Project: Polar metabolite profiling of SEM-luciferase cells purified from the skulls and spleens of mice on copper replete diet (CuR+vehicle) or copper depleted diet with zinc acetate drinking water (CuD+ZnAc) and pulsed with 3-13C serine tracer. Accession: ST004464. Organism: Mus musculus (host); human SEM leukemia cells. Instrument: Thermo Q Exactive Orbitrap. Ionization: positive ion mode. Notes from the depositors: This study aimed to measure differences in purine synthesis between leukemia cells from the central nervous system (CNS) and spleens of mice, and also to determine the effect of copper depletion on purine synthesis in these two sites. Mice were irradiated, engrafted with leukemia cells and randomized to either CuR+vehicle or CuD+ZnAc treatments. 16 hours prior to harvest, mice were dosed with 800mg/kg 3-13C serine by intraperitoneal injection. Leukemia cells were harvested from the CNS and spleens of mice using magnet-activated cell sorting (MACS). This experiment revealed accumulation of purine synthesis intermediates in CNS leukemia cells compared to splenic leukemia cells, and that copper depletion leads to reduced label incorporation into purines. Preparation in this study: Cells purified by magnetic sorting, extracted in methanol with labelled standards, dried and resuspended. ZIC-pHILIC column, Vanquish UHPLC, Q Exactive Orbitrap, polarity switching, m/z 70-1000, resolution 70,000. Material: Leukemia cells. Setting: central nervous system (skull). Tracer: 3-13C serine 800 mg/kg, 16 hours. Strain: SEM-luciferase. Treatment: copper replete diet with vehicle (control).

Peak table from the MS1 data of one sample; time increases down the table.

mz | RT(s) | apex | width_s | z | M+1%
497.313 | 118 | 1.3e6 | 22 | - | -
239.123 | 118 | 1.1e6 | 30 | - | -
335.208 | 118 | 8.8e5 | 13 | - | -
355.203 | 118 | 8.5e5 | 21 | - | -
380.317 | 118 | 8.3e5 | 30 | - | -
423.252 | 118 | 8.3e5 | 21 | 2 | 66
578.340 | 118 | 7.8e5 | 18 | - | -
824.453 | 118 | 7.4e5 | 15 | - | -
163.075 | 118 | 7.1e5 | 31 | - | -
399.726 | 118 | 7.0e5 | 21 | - | -
694.889 | 118 | 6.7e5 | 18 | - | -
523.325 | 118 | 6.7e5 | 20 | - | -
321.228 | 118 | 6.5e5 | 31 | - | -
650.862 | 118 | 5.8e5 | 22 | - | -
466.300 | 118 | 5.4e5 | 24 | - | -
350.310 | 118 | 5.2e5 | 30 | - | -
386.213 | 118 | 5.0e5 | 23 | - | -
397.313 | 118 | 4.6e5 | 11 | - | -
462.940 | 118 | 4.6e5 | 21 | - | -
272.214 | 118 | 4.4e5 | 24 | - | -
326.695 | 118 | 4.2e5 | 10 | - | -
441.335 | 118 | 4.2e5 | 21 | - | -
324.203 | 118 | 4.1e5 | 10 | - | -
568.305 | 118 | 3.8e5 | 9 | - | -
467.271 | 118 | 3.6e5 | 10 | - | -
343.171 | 118 | 3.3e5 | 13 | - | -
443.246 | 119 | 1.1e6 | 17 | 2 | 41
428.347 | 119 | 7.0e5 | 21 | - | -
370.716 | 119 | 5.4e5 | 17 | - | -
322.281 | 119 | 4.8e5 | 25 | - | -
868.482 | 119 | 3.7e5 | 15 | - | -
309.215 | 120 | 9.7e5 | 25 | - | -
490.292 | 120 | 8.4e5 | 21 | - | -
348.706 | 120 | 7.3e5 | 16 | - | -
546.320 | 120 | 7.1e5 | 16 | - | -
402.247 | 120 | 6.3e5 | 18 | - | -
355.997 | 120 | 4.7e5 | 8 | - | -
424.319 | 120 | 4.5e5 | 20 | - | -
606.334 | 121 | 1.3e6 | 18 | 2 | 57
360.164 | 121 | 1.1e6 | 15 | - | -
628.348 | 121 | 1.1e6 | 20 | 2 | 70
584.321 | 121 | 1.0e6 | 18 | 2 | 56
534.314 | 121 | 9.9e5 | 15 | - | -
784.459 | 121 | 9.6e5 | 15 | 1 | 47
470.039 | 121 | 9.6e5 | 31 | - | -
540.296 | 121 | 9.0e5 | 16 | 2 | 56
632.350 | 121 | 8.5e5 | 18 | - | -
518.285 | 121 | 8.3e5 | 17 | - | -
247.220 | 121 | 8.1e5 | 28 | - | -
446.270 | 121 | 7.7e5 | 20 | - | -
562.308 | 121 | 7.5e5 | 22 | 2 | 76
445.262 | 121 | 7.1e5 | 20 | - | -
676.378 | 121 | 7.0e5 | 14 | - | -
315.110 | 121 | 6.6e5 | 24 | - | -
371.307 | 121 | 6.1e5 | 22 | - | -
716.401 | 121 | 6.0e5 | 21 | 2 | 99
592.355 | 121 | 5.7e5 | 16 | - | -
781.430 | 121 | 5.4e5 | 21 | 1 | 51
332.135 | 121 | 5.4e5 | 29 | - | -
355.705 | 121 | 5.1e5 | 9 | - | -
478.354 | 121 | 4.6e5 | 26 | - | -
636.382 | 121 | 4.4e5 | 10 | - | -
346.690 | 121 | 4.3e5 | 7 | - | -
720.404 | 121 | 4.2e5 | 11 | - | -
350.289 | 121 | 3.3e5 | 31 | - | -
825.456 | 121 | 2.8e5 | 7 | - | -
302.232 | 122 | 1.4e6 | 29 | - | -
672.374 | 122 | 8.3e5 | 16 | - | -
266.165 | 122 | 6.7e5 | 16 | - | -
474.261 | 122 | 4.9e5 | 9 | - | -
250.057 | 122 | 4.6e5 | 7 | - | -
496.775 | 122 | 4.6e5 | 7 | - | -
588.324 | 123 | 1.2e6 | 15 | 1 | 30
399.336 | 123 | 7.8e5 | 22 | - | -
517.087 | 123 | 4.4e5 | 7 | - | -
494.294 | 123 | 4.4e5 | 14 | - | -
180.174 | 123 | 3.9e5 | 22 | - | -
452.251 | 123 | 3.5e5 | 16 | - | -
578.303 | 123 | 2.6e5 | 7 | - | -
544.301 | 125 | 1.3e6 | 20 | - | -
548.329 | 125 | 8.1e5 | 15 | - | -
357.720 | 125 | 7.0e5 | 21 | - | -
198.184 | 125 | 6.9e5 | 36 | - | -
654.382 | 125 | 6.2e5 | 14 | - | -
845.627 | 125 | 3.1e5 | 8 | - | -
119.085 | 125 | 3.0e5 | 29 | - | -
566.330 | 126 | 1.0e6 | 16 | - | -
496.274 | 126 | 5.2e5 | 21 | - | -
192.137 | 126 | 4.8e5 | 32 | - | -
275.223 | 126 | 4.5e5 | 7 | - | -
490.256 | 126 | 3.9e5 | 22 | - | -
112.086 | 127 | 1.4e6 | 11 | - | -
230.170 | 127 | 9.5e5 | 15 | - | -
137.082 | 127 | 7.8e5 | 10 | - | -
236.042 | 127 | 4.7e5 | 15 | - | -
158.164 | 127 | 3.6e5 | 9 | - | -
195.137 | 127 | 3.3e5 | 17 | - | -
415.231 | 128 | 8.3e5 | 11 | - | -
368.260 | 128 | 7.4e5 | 15 | - | -
504.307 | 128 | 7.3e5 | 14 | - | -
295.200 | 128 | 4.8e5 | 11 | - | -
208.167 | 128 | 4.5e5 | 36 | - | -
556.408 | 128 | 4.0e5 | 26 | - | -
478.283 | 129 | 9.9e5 | 15 | - | -
344.263 | 129 | 9.2e5 | 16 | - | -
253.093 | 129 | 8.7e5 | 7 | - | -
370.276 | 129 | 8.3e5 | 25 | - | -
460.285 | 129 | 7.8e5 | 14 | - | -
445.026 | 129 | 7.3e5 | 8 | - | -
216.192 | 129 | 5.7e5 | 29 | - | -
459.253 | 129 | 4.9e5 | 10 | - | -
239.098 | 129 | 4.6e5 | 17 | - | -
771.538 | 129 | 4.0e5 | 46 | - | -
84.396 | 129 | 3.2e5 | 11 | - | -
155.106 | 129 | 3.0e5 | 24 | - | -
175.147 | 129 | 2.9e5 | 13 | - | -
411.200 | 130 | 9.6e5 | 9 | - | -
416.262 | 130 | 9.1e5 | 9 | - | -
237.165 | 130 | 7.9e5 | 9 | - | -
128.118 | 130 | 6.9e5 | 7 | - | -
620.402 | 130 | 6.8e5 | 145 | - | -
118.065 | 130 | 6.0e5 | 57 | - | -
455.222 | 130 | 5.2e5 | 24 | - | -
446.234 | 130 | 4.7e5 | 14 | - | -
328.095 | 130 | 4.2e5 | 54 | - | -
247.082 | 130 | 4.1e5 | 38 | - | -
258.162 | 130 | 3.9e5 | 53 | - | -
402.190 | 130 | 3.7e5 | 6 | - | -
456.254 | 131 | 1.3e6 | 9 | - | -
101.070 | 131 | 8.9e5 | 24 | - | -
198.148 | 131 | 8.5e5 | 13 | - | -
126.102 | 131 | 8.3e5 | 9 | - | -
240.091 | 131 | 8.2e5 | 23 | - | -
224.025 | 131 | 6.4e5 | 5 | - | -
514.188 | 131 | 6.2e5 | 7 | - | -
123.080 | 131 | 4.5e5 | 44 | - | -
372.240 | 133 | 1.3e6 | 8 | - | -
847.222 | 133 | 1.3e6 | 8 | 1 | 53
412.231 | 133 | 1.1e6 | 8 | - | -
367.177 | 133 | 9.5e5 | 9 | - | -
193.143 | 133 | 8.0e5 | 16 | - | -
402.211 | 133 | 8.0e5 | 8 | - | -
120.080 | 133 | 7.1e5 | 23 | - | -
146.117 | 133 | 6.8e5 | 7 | - | -
242.170 | 133 | 5.4e5 | 28 | - | -
533.067 | 133 | 4.7e5 | 6 | - | -
316.234 | 133 | 4.6e5 | 13 | - | -
216.156 | 133 | 4.2e5 | 7 | - | -
328.991 | 133 | 3.4e5 | 7 | - | -
202.179 | 133 | 3.3e5 | 11 | - | -
460.044 | 133 | 3.2e5 | 9 | - | -
306.252 | 133 | 2.9e5 | 6 | - | -
310.099 | 134 | 3.6e5 | 48 | - | -
226.077 | 135 | 7.8e5 | 24 | - | -
323.156 | 135 | 5.8e5 | 17 | - | -
164.073 | 135 | 4.9e5 | 21 | - | -
368.209 | 135 | 4.8e5 | 20 | - | -
316.198 | 135 | 2.8e5 | 13 | - | -
239.061 | 136 | 8.7e5 | 11 | - | -
209.151 | 136 | 6.0e5 | 65 | - | -
207.055 | 136 | 5.2e5 | 22 | - | -
116.070 | 136 | 3.1e5 | 16 | - | -
287.223 | 136 | 2.9e5 | 11 | - | -
219.109 | 137 | 5.4e5 | 13 | - | -
202.085 | 137 | 4.3e5 | 20 | - | -
286.191 | 137 | 3.5e5 | 5 | - | -
386.212 | 137 | 3.4e5 | 7 | - | -
288.280 | 137 | 2.9e5 | 21 | - | -
158.096 | 137 | 2.7e5 | 8 | - | -
255.200 | 137 | 2.7e5 | 13 | - | -
431.011 | 138 | 7.6e5 | 18 | - | -
163.132 | 138 | 6.3e5 | 31 | - | -
156.138 | 138 | 4.6e5 | 32 | - | -
340.180 | 138 | 4.4e5 | 24 | - | -
304.288 | 138 | 3.1e5 | 18 | - | -
297.123 | 138 | 3.0e5 | 10 | - | -
274.193 | 138 | 2.9e5 | 10 | - | -
654.382 | 138 | 2.8e5 | 8 | - | -
562.301 | 138 | 2.8e5 | 9 | - | -
828.520 | 138 | 2.7e5 | 15 | - | -
87.062 | 138 | 2.4e5 | 17 | - | -
775.571 | 139 | 3.9e5 | 36 | - | -
136.075 | 139 | 3.6e5 | 21 | - | -
167.106 | 139 | 3.1e5 | 9 | - | -
252.072 | 141 | 7.7e5 | 14 | - | -
176.138 | 141 | 3.6e5 | 30 | - | -
295.200 | 141 | 3.5e5 | 6 | - | -
247.160 | 141 | 3.1e5 | 18 | - | -
137.059 | 141 | 3.1e5 | 10 | - | -
415.366 | 141 | 3.0e5 | 44 | - | -
840.613 | 141 | 3.0e5 | 61 | - | -
275.223 | 141 | 2.6e5 | 7 | - | -
73.076 | 142 | 1.4e6 | 9 | - | -
274.266 | 142 | 8.8e5 | 29 | - | -
174.148 | 142 | 5.1e5 | 20 | - | -
156.080 | 142 | 4.5e5 | 16 | - | -
261.123 | 142 | 4.0e5 | 14 | - | -
133.085 | 142 | 3.5e5 | 24 | - | -
284.924 | 143 | 7.7e5 | 25 | - | -
122.071 | 143 | 7.6e5 | 20 | - | -
